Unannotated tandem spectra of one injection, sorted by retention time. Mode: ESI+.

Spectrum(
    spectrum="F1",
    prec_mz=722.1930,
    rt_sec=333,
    mz=np.array([576.280, 414.312, 577.262, 720.347, 704.350, 578.311, 415.356, 704.084, 574.348, 705.010, 702.256, 396.340, 705.308, 702.976, 691.098]),
    intensity=np.array([100, 32, 28, 17, 12, 11, 9, 8, 8, 6, 6, 5, 4, 4, 4])
)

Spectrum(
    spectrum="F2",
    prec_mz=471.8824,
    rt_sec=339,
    mz=np.array([304.050, 454.099, 452.111, 455.124, 327.059, 305.041, 424.173, 273.052, 285.072, 353.093, 241.095, 453.093, 238.012, 301.983, 245.992, 329.055, 437.122, 426.113]),
    intensity=np.array([100, 82, 25, 23, 16, 16, 14, 13, 13, 10, 10, 10, 10, 10, 10, 9, 8, 7])
)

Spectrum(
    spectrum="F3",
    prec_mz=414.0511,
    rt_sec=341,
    mz=np.array([382.101, 396.131, 364.118, 354.156, 394.134, 352.122, 336.126, 380.128, 397.154, 365.120, 383.064, 353.151, 395.133, 334.091, 355.140, 346.137, 378.114, 337.113]),
    intensity=np.array([100, 90, 68, 25, 22, 22, 19, 19, 16, 14, 13, 12, 8, 6, 6, 6, 6, 6])
)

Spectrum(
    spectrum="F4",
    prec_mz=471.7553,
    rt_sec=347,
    mz=np.array([454.117, 285.109, 273.056, 280.005, 452.152, 424.158, 453.156, 436.124, 222.077, 455.081, 238.008, 255.061, 247.988, 304.053, 236.035, 267.081, 327.100, 274.062]),
    intensity=np.array([100, 51, 40, 36, 33, 31, 26, 24, 21, 21, 21, 18, 14, 13, 12, 11, 10, 9])
)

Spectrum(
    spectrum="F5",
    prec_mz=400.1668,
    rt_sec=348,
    mz=np.array([382.105, 380.094, 383.111, 364.154, 328.079, 354.128, 365.095, 366.122, 381.071, 336.110, 355.105, 370.111, 368.142, 293.078, 352.142, 311.129, 340.077, 348.126]),
    intensity=np.array([100, 29, 28, 19, 13, 12, 11, 11, 10, 10, 9, 9, 8, 7, 7, 6, 6, 6])
)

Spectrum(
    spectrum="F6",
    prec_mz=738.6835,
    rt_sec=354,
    mz=np.array([720.428, 721.382, 702.402, 703.368, 603.286, 604.256, 575.264, 480.242, 462.230, 621.255]),
    intensity=np.array([100, 37, 29, 17, 16, 7, 6, 6, 5, 4])
)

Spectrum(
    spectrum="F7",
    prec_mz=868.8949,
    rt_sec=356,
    mz=np.array([706.430, 722.432, 398.331, 707.419, 723.402, 399.344, 724.360, 708.440, 560.358, 380.301]),
    intensity=np.array([100, 92, 62, 45, 40, 18, 8, 8, 6, 5])
)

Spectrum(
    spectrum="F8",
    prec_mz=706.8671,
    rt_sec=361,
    mz=np.array([560.314, 398.315, 561.330, 562.340, 380.380, 399.294]),
    intensity=np.array([100, 54, 45, 8, 6, 5])
)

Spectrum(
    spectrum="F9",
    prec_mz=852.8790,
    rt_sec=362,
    mz=np.array([706.395, 707.394, 398.256, 708.340]),
    intensity=np.array([100, 33, 18, 10])
)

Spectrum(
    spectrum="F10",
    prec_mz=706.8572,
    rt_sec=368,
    mz=np.array([560.342, 398.334, 561.305, 399.303, 562.352, 380.311]),
    intensity=np.array([100, 39, 35, 10, 7, 5])
)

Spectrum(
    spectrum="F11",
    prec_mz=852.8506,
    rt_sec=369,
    mz=np.array([706.417, 707.390, 398.318, 708.417, 399.323]),
    intensity=np.array([100, 46, 24, 11, 7])
)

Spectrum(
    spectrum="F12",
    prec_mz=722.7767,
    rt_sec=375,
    mz=np.array([704.398, 464.227, 686.370, 705.358, 465.244, 454.172, 587.246, 687.403, 577.285, 605.240, 559.251, 703.051, 694.425, 578.270, 658.975, 660.034, 560.259, 483.317]),
    intensity=np.array([100, 79, 39, 35, 26, 19, 14, 11, 10, 7, 7, 6, 6, 6, 5, 5, 4, 4])
)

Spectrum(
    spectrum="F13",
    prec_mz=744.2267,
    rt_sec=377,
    mz=np.array([424.156, 716.420, 717.405, 425.138, 486.214, 725.261, 458.221, 726.216, 724.111, 477.263, 426.160, 700.369, 460.309, 459.253, 340.947, 726.992, 725.917, 432.238]),
    intensity=np.array([100, 53, 24, 23, 23, 18, 18, 15, 12, 11, 9, 8, 8, 8, 7, 7, 7, 7])
)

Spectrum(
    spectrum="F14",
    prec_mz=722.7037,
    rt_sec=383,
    mz=np.array([704.393, 705.350, 720.427, 464.216, 703.082, 465.221, 454.175, 686.400, 574.380, 706.361, 702.458, 579.237, 705.985]),
    intensity=np.array([100, 43, 32, 28, 16, 12, 10, 9, 7, 5, 5, 5, 5])
)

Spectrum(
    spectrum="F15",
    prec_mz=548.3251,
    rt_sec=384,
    mz=np.array([530.172, 431.030, 531.182, 318.014, 403.106, 512.167, 432.028, 318.998, 504.267]),
    intensity=np.array([100, 33, 32, 19, 10, 9, 7, 6, 5])
)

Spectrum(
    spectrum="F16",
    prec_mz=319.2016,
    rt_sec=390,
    mz=np.array([286.952, 287.969, 304.936]),
    intensity=np.array([100, 16, 14])
)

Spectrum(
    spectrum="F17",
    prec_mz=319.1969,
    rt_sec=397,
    mz=np.array([286.963, 304.969, 287.949]),
    intensity=np.array([100, 16, 14])
)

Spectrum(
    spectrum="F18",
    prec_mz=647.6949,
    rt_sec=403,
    mz=np.array([603.301, 629.301, 630.274, 557.321, 604.206, 585.294, 619.316, 601.321, 611.207, 575.276, 558.279, 500.313, 586.324, 620.300, 602.296, 506.279, 472.254]),
    intensity=np.array([100, 68, 22, 21, 20, 19, 12, 11, 8, 7, 7, 6, 5, 5, 5, 4, 4])
)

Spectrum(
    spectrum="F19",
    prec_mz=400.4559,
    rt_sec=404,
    mz=np.array([382.108, 383.097, 364.098, 354.098, 231.090, 265.073, 370.094, 336.104, 281.122, 267.022, 365.112, 384.162, 241.082, 352.161, 337.168, 366.151, 213.142, 259.101]),
    intensity=np.array([100, 26, 21, 18, 16, 12, 11, 10, 9, 7, 7, 7, 6, 6, 6, 6, 6, 5])
)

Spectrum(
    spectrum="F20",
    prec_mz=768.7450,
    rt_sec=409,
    mz=np.array([750.456, 633.240, 751.400, 634.213, 520.216, 433.203, 521.194, 651.228, 320.118, 538.249, 451.264, 434.254, 338.095]),
    intensity=np.array([100, 98, 39, 25, 23, 18, 12, 12, 11, 10, 9, 4, 4])
)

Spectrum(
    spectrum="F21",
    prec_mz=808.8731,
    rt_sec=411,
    mz=np.array([790.434, 791.399, 778.410, 772.421, 663.370, 792.419, 773.389, 550.263, 779.459, 760.418, 761.402, 453.301, 645.314, 578.249, 532.222, 463.249]),
    intensity=np.array([100, 48, 17, 15, 12, 11, 11, 10, 8, 7, 6, 5, 4, 4, 4, 4])
)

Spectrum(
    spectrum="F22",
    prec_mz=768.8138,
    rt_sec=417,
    mz=np.array([750.444, 633.233, 751.393, 634.223, 520.180, 433.153, 651.269, 451.220, 521.196, 320.123, 538.237, 434.180, 732.174, 752.445, 652.220]),
    intensity=np.array([100, 93, 44, 27, 22, 17, 15, 15, 13, 11, 9, 8, 7, 7, 6])
)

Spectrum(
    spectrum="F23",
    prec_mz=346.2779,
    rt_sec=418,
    mz=np.array([310.270, 328.255, 311.299, 292.277, 326.300, 329.276, 272.214, 293.346, 284.227, 308.297, 254.210]),
    intensity=np.array([100, 48, 22, 21, 16, 11, 10, 10, 8, 7, 6])
)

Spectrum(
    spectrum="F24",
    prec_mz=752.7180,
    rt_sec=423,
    mz=np.array([734.407, 635.221, 522.214, 735.417, 433.201, 523.209, 636.204, 320.116, 451.157, 434.177]),
    intensity=np.array([100, 79, 64, 45, 21, 17, 16, 10, 8, 5])
)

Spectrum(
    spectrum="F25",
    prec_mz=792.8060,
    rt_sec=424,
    mz=np.array([774.445, 775.396, 756.431, 437.298, 776.448, 647.296, 534.266, 757.457, 744.455, 762.476]),
    intensity=np.array([100, 45, 12, 10, 9, 7, 6, 5, 5, 4])
)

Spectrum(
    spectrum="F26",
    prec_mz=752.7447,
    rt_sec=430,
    mz=np.array([734.450, 635.257, 522.211, 735.394, 523.194, 433.201, 636.269, 320.159, 451.255]),
    intensity=np.array([100, 75, 71, 40, 19, 16, 14, 9, 7])
)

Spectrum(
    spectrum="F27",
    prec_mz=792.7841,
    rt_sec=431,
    mz=np.array([774.419, 775.385, 756.448, 762.442, 647.331, 776.380, 437.289, 463.205, 534.266, 757.424, 744.479, 629.313, 745.392, 763.458]),
    intensity=np.array([100, 41, 17, 14, 13, 9, 9, 9, 8, 7, 7, 6, 4, 4])
)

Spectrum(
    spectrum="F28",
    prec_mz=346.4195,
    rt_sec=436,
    mz=np.array([328.280, 310.278, 329.287, 311.298, 256.259, 292.301, 258.198]),
    intensity=np.array([100, 97, 22, 21, 10, 8, 4])
)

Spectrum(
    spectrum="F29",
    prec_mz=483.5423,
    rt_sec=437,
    mz=np.array([466.260, 214.083, 467.244, 465.259, 232.107, 464.068, 215.052, 337.195, 423.170, 318.947, 372.248, 224.207]),
    intensity=np.array([100, 51, 30, 16, 14, 9, 9, 7, 5, 5, 4, 4])
)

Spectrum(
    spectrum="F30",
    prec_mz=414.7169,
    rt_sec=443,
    mz=np.array([396.128, 382.095, 364.100, 397.135, 384.118, 398.110, 383.097, 378.155, 353.165, 354.101, 336.087, 366.087, 365.107, 245.134, 325.131, 348.115, 266.034, 379.134]),
    intensity=np.array([100, 53, 27, 19, 15, 15, 14, 13, 12, 12, 11, 10, 8, 8, 7, 7, 7, 6])
)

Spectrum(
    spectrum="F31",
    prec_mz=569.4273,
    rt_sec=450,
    mz=np.array([509.258, 510.221, 353.161, 511.282]),
    intensity=np.array([100, 30, 15, 8])
)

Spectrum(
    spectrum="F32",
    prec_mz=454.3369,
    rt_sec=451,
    mz=np.array([290.050, 335.078, 436.122, 368.077, 267.082, 406.098, 269.080, 352.107, 419.127, 369.111, 426.145, 418.144, 351.085, 408.086, 325.081, 227.083, 291.057, 416.335]),
    intensity=np.array([100, 81, 62, 49, 35, 31, 30, 26, 23, 19, 18, 17, 16, 15, 15, 13, 12, 12])
)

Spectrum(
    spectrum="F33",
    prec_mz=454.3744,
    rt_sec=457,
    mz=np.array([290.034, 368.084, 436.145, 419.080, 267.042, 418.125, 354.177, 335.093, 369.087, 408.128, 269.077, 434.289, 352.157, 291.062, 435.147, 437.111, 438.101, 406.138]),
    intensity=np.array([100, 69, 44, 43, 38, 28, 27, 20, 20, 18, 17, 17, 16, 15, 14, 13, 12, 12])
)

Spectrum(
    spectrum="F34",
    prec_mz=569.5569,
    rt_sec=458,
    mz=np.array([509.267, 510.271, 353.169, 511.288, 552.962, 550.036]),
    intensity=np.array([100, 27, 12, 8, 5, 4])
)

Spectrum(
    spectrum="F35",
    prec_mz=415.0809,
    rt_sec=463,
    mz=np.array([318.992, 396.122, 382.112, 398.128, 320.014, 378.157, 364.072, 397.124, 384.134, 335.130, 379.114, 366.127, 336.156, 348.132, 380.135, 265.102, 383.061, 353.148]),
    intensity=np.array([100, 46, 31, 23, 16, 15, 14, 12, 12, 11, 11, 11, 8, 8, 6, 6, 5, 5])
)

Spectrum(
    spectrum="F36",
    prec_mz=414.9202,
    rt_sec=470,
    mz=np.array([318.992, 396.124, 382.109, 320.010, 398.153, 384.128, 364.094, 366.109, 397.123, 336.147, 383.127]),
    intensity=np.array([100, 27, 22, 16, 12, 11, 9, 8, 7, 6, 6])
)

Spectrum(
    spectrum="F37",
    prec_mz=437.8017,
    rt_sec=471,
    mz=np.array([340.968, 341.940, 274.060, 420.158, 308.922, 421.172]),
    intensity=np.array([100, 16, 13, 8, 7, 5])
)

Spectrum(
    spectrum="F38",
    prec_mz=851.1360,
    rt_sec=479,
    mz=np.array([438.139, 436.153, 831.353, 706.390, 437.049, 832.407, 833.359, 454.095, 610.992, 340.984, 832.109, 814.358, 593.031, 398.439, 707.501, 452.157, 274.031, 769.433]),
    intensity=np.array([100, 91, 69, 31, 30, 25, 21, 13, 13, 12, 12, 12, 12, 11, 10, 9, 9, 8])
)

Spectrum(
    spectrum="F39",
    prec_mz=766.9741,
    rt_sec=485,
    mz=np.array([748.492, 749.502, 746.696, 747.610]),
    intensity=np.array([100, 51, 12, 10])
)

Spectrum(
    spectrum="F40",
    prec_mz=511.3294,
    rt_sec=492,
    mz=np.array([494.227, 214.050, 495.281, 215.056, 400.279, 232.075, 280.225]),
    intensity=np.array([100, 48, 23, 9, 9, 8, 5])
)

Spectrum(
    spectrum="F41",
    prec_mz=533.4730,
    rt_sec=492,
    mz=np.array([488.270, 516.252, 405.250, 387.228, 517.265, 489.284, 406.214, 388.292, 386.281, 490.301, 472.284, 320.222, 301.237, 363.133, 514.250, 518.149, 308.111]),
    intensity=np.array([100, 79, 76, 47, 29, 27, 13, 12, 9, 6, 5, 5, 5, 4, 4, 4, 4])
)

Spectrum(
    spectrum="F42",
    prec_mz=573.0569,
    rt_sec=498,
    mz=np.array([555.013, 541.031, 555.981, 542.003, 542.982, 557.032]),
    intensity=np.array([100, 46, 38, 38, 9, 9])
)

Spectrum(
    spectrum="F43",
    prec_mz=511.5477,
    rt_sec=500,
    mz=np.array([494.287, 214.049, 495.255, 493.308, 215.018, 400.302, 232.075, 200.049, 476.308]),
    intensity=np.array([100, 39, 27, 13, 10, 7, 7, 6, 5])
)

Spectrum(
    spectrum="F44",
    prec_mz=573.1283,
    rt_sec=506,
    mz=np.array([555.006, 541.014, 542.005, 556.000, 556.992, 542.997, 539.962]),
    intensity=np.array([100, 48, 31, 30, 13, 9, 5])
)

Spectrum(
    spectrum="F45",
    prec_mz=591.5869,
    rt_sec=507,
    mz=np.array([574.273, 232.066, 360.184, 233.133, 575.269, 445.177, 556.198, 573.173, 214.076, 427.302, 342.155, 572.787, 213.893, 332.225, 215.024, 462.344, 463.249, 359.701]),
    intensity=np.array([100, 62, 61, 46, 25, 18, 16, 16, 12, 10, 10, 10, 9, 8, 7, 6, 6, 6])
)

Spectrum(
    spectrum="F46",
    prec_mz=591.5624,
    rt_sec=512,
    mz=np.array([574.260, 232.099, 573.288, 233.194, 360.180, 577.947, 575.193, 392.150, 394.130, 572.236, 214.047, 462.320, 445.268, 391.101, 556.239, 561.953, 215.029, 514.977]),
    intensity=np.array([100, 70, 57, 50, 49, 36, 34, 31, 30, 28, 25, 19, 19, 19, 17, 16, 12, 11])
)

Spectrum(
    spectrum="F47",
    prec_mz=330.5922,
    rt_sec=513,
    mz=np.array([312.292, 294.326, 313.307, 295.335]),
    intensity=np.array([100, 24, 22, 6])
)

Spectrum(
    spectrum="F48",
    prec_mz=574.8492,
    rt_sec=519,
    mz=np.array([286.991, 554.997, 541.009, 289.009, 287.961, 542.001, 259.000, 556.019, 543.025]),
    intensity=np.array([100, 15, 14, 14, 12, 9, 9, 6, 4])
)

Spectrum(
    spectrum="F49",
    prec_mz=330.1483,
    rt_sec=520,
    mz=np.array([310.284, 312.280, 311.299, 313.267, 294.296]),
    intensity=np.array([100, 37, 31, 9, 9])
)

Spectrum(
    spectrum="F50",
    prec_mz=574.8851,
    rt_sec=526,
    mz=np.array([287.016, 530.289, 558.244, 447.246, 554.997, 540.992, 429.305, 542.002, 531.286, 556.052, 289.011, 542.993, 288.015, 448.250, 559.325, 357.201, 259.019, 430.294]),
    intensity=np.array([100, 73, 57, 50, 47, 41, 30, 24, 24, 18, 18, 17, 16, 16, 15, 15, 13, 11])
)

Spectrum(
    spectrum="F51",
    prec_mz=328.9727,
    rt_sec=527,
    mz=np.array([312.275, 310.296, 294.308, 311.304]),
    intensity=np.array([100, 87, 43, 20])
)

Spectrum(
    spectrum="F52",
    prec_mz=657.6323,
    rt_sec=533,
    mz=np.array([639.310, 640.315, 577.323, 511.280, 641.340, 232.086, 283.118, 578.265, 398.253, 512.324, 499.100, 622.227, 493.307, 301.163, 515.286, 357.260, 426.239, 408.286]),
    intensity=np.array([100, 93, 74, 36, 33, 27, 21, 20, 18, 17, 16, 13, 13, 13, 13, 11, 11, 10])
)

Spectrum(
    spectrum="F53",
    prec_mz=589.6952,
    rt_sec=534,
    mz=np.array([544.300, 572.267, 461.314, 443.296, 545.276, 573.256, 462.292, 442.329, 421.231, 444.283, 330.242, 325.138, 357.244, 376.270, 375.223, 571.258, 308.072, 546.297]),
    intensity=np.array([100, 95, 86, 50, 32, 25, 22, 19, 13, 13, 13, 10, 9, 9, 8, 8, 7, 6])
)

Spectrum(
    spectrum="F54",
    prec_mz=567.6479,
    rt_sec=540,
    mz=np.array([318.206, 550.277, 214.083, 551.216, 319.221, 232.126, 549.307, 532.229, 215.050, 336.211, 355.166, 437.296]),
    intensity=np.array([100, 86, 21, 17, 15, 15, 13, 8, 6, 5, 4, 4])
)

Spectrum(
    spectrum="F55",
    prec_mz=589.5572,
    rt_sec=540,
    mz=np.array([544.256, 572.262, 461.253, 443.249, 545.292, 573.268, 444.190, 330.193, 357.204, 462.186, 375.305, 325.096, 421.167, 442.296, 571.272, 463.296, 376.193, 279.272]),
    intensity=np.array([100, 100, 85, 57, 37, 31, 18, 16, 16, 15, 13, 13, 10, 7, 6, 5, 5, 5])
)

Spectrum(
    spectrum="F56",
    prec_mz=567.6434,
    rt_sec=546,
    mz=np.array([318.213, 550.266, 319.214, 214.055, 232.079, 551.253, 549.235, 215.050, 354.205, 421.180, 233.122, 336.260, 532.205]),
    intensity=np.array([100, 58, 25, 25, 23, 20, 14, 13, 10, 6, 5, 5, 4])
)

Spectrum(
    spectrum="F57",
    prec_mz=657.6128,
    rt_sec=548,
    mz=np.array([640.320, 638.335, 639.311, 511.306, 612.271, 637.298, 529.259, 641.299, 613.296, 493.253, 341.097, 426.273, 512.291, 232.076, 622.393, 530.314, 423.150, 510.150]),
    intensity=np.array([100, 53, 49, 47, 41, 37, 35, 25, 20, 15, 14, 14, 13, 12, 11, 11, 10, 9])
)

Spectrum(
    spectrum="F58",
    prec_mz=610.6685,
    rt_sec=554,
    mz=np.array([592.297, 593.248, 314.239, 481.240, 542.248, 425.250, 407.225, 524.239, 463.280, 395.229, 594.304, 413.228, 543.309, 548.332]),
    intensity=np.array([100, 34, 19, 16, 14, 14, 12, 11, 10, 8, 8, 7, 5, 4])
)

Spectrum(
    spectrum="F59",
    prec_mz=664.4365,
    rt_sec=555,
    mz=np.array([553.212, 554.230, 485.217, 551.260, 596.180, 336.169, 644.324, 451.219, 354.168, 564.232, 645.306, 567.291, 338.145, 486.201, 467.257, 549.231, 552.285, 597.245]),
    intensity=np.array([100, 34, 33, 20, 20, 19, 16, 15, 13, 13, 10, 10, 10, 9, 8, 7, 7, 6])
)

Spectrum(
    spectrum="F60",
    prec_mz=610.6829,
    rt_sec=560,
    mz=np.array([592.283, 593.292, 425.215, 314.155, 542.313, 524.202, 481.270, 407.184, 395.215, 413.241, 525.203, 316.158, 463.275, 367.245, 594.280, 543.276]),
    intensity=np.array([100, 39, 22, 19, 17, 15, 14, 8, 6, 6, 5, 5, 5, 5, 4, 4])
)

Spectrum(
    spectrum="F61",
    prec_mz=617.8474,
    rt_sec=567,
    mz=np.array([600.294, 261.205, 601.183, 232.119, 599.276, 602.207, 317.179, 471.286, 386.263, 214.042, 388.169, 529.145, 453.224, 262.219, 360.173, 282.979, 233.011, 358.242]),
    intensity=np.array([100, 51, 48, 47, 37, 35, 31, 29, 20, 15, 14, 11, 9, 9, 8, 7, 7, 7])
)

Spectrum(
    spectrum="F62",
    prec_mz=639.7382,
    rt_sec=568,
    mz=np.array([596.285, 513.285, 624.251, 622.283, 594.332, 511.259, 495.322, 493.310, 494.248, 595.263, 382.271, 597.335, 512.323, 623.266, 407.129, 625.299, 351.084, 409.246]),
    intensity=np.array([100, 66, 53, 48, 44, 40, 32, 27, 24, 19, 18, 18, 16, 14, 14, 11, 8, 6])
)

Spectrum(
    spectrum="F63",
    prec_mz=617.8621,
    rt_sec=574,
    mz=np.array([600.292, 601.216, 261.199, 599.333, 602.338, 471.285, 232.044, 386.228, 453.267, 572.296, 317.236, 335.291, 573.292, 318.206, 214.086, 388.288, 581.344, 599.062]),
    intensity=np.array([100, 62, 53, 32, 27, 27, 26, 19, 18, 18, 15, 14, 12, 12, 12, 11, 11, 10])
)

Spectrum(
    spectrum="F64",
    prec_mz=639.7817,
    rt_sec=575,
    mz=np.array([622.265, 594.305, 596.308, 511.274, 513.309, 624.223, 493.242, 495.253, 494.303, 623.214, 595.358, 621.292, 318.221, 512.370, 320.185, 382.275, 405.115, 492.241]),
    intensity=np.array([100, 79, 73, 73, 45, 45, 40, 38, 37, 36, 36, 23, 21, 21, 17, 16, 11, 11])
)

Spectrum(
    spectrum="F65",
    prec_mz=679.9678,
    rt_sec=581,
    mz=np.array([567.257, 568.224, 565.314, 352.138, 354.139, 566.283, 465.247]),
    intensity=np.array([100, 34, 14, 5, 5, 4, 4])
)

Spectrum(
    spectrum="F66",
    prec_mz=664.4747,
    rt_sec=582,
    mz=np.array([646.277, 647.252, 606.255, 553.168, 551.220, 648.248, 620.324, 645.353, 607.300, 549.363, 564.257, 533.262]),
    intensity=np.array([100, 39, 24, 14, 10, 8, 8, 7, 6, 6, 5, 4])
)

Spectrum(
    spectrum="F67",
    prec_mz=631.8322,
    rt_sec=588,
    mz=np.array([614.273, 232.057, 615.299, 275.227, 616.331, 400.270, 214.093, 331.202, 349.250, 485.360, 613.439, 613.214, 402.269, 487.317, 374.269, 372.249, 451.174, 467.268]),
    intensity=np.array([100, 45, 38, 37, 30, 26, 21, 21, 20, 18, 17, 17, 16, 13, 13, 12, 12, 11])
)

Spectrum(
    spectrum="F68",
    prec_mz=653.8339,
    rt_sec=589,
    mz=np.array([610.346, 527.341, 636.267, 638.286, 608.299, 525.288, 507.326, 509.294, 508.335, 609.343, 511.250, 637.337, 423.266, 407.161, 526.267, 611.320, 396.324, 506.301]),
    intensity=np.array([100, 74, 63, 60, 52, 46, 32, 32, 27, 24, 23, 19, 16, 16, 15, 14, 14, 14])
)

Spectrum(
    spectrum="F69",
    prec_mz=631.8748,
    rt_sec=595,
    mz=np.array([614.265, 275.203, 615.280, 613.247, 400.243, 521.217, 232.100, 485.260, 616.274, 352.978, 402.209, 331.185, 349.208, 215.098, 471.218, 214.100, 276.260, 612.277]),
    intensity=np.array([100, 40, 40, 26, 22, 22, 22, 17, 16, 15, 14, 14, 12, 11, 11, 10, 10, 10])
)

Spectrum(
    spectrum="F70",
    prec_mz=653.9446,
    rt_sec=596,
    mz=np.array([636.282, 525.320, 608.260, 610.308, 527.324, 609.279, 638.349, 356.978, 637.308, 507.288, 375.016, 508.266, 509.276, 634.239, 543.210, 526.315, 635.224, 396.303]),
    intensity=np.array([100, 99, 87, 66, 60, 44, 40, 38, 33, 32, 29, 29, 29, 26, 22, 21, 18, 18])
)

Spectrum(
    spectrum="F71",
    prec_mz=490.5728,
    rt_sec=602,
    mz=np.array([472.270, 454.263, 473.248, 455.246, 436.232, 447.299, 437.248, 474.234, 456.307, 471.215]),
    intensity=np.array([100, 78, 41, 25, 15, 11, 9, 8, 7, 6])
)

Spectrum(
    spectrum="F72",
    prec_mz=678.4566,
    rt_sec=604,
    mz=np.array([660.310, 658.424, 620.303, 659.386, 661.271, 621.295, 565.276, 567.284, 640.340, 563.309, 641.293, 662.303, 507.203, 352.187, 634.316, 232.132]),
    intensity=np.array([100, 92, 84, 53, 37, 23, 12, 8, 7, 6, 6, 6, 6, 5, 4, 4])
)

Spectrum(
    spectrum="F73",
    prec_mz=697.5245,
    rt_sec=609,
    mz=np.array([582.286, 654.328, 569.289, 433.078, 652.315, 678.304, 568.265, 571.275, 680.348, 553.341, 552.327, 679.345, 681.270, 551.341, 269.046, 567.212, 650.299, 653.372]),
    intensity=np.array([100, 70, 70, 57, 55, 53, 46, 44, 43, 35, 35, 33, 31, 29, 27, 24, 22, 22])
)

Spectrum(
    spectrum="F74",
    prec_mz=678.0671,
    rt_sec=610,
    mz=np.array([620.300, 659.348, 660.318, 658.330, 634.324, 621.275, 662.296, 551.276, 661.283, 533.271, 565.189, 232.119, 507.232, 635.354, 642.326, 532.285, 376.277, 552.383]),
    intensity=np.array([100, 89, 79, 78, 50, 28, 25, 25, 23, 19, 18, 13, 13, 13, 10, 10, 10, 8])
)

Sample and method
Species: Fungi
Mass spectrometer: amaZon X
Preparation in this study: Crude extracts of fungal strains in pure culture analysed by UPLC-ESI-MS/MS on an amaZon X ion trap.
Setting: root endosphere isolate
Material: crude extract of pure fungal culture
Method: UPLC-ESI-MS/MS, amaZon X
Data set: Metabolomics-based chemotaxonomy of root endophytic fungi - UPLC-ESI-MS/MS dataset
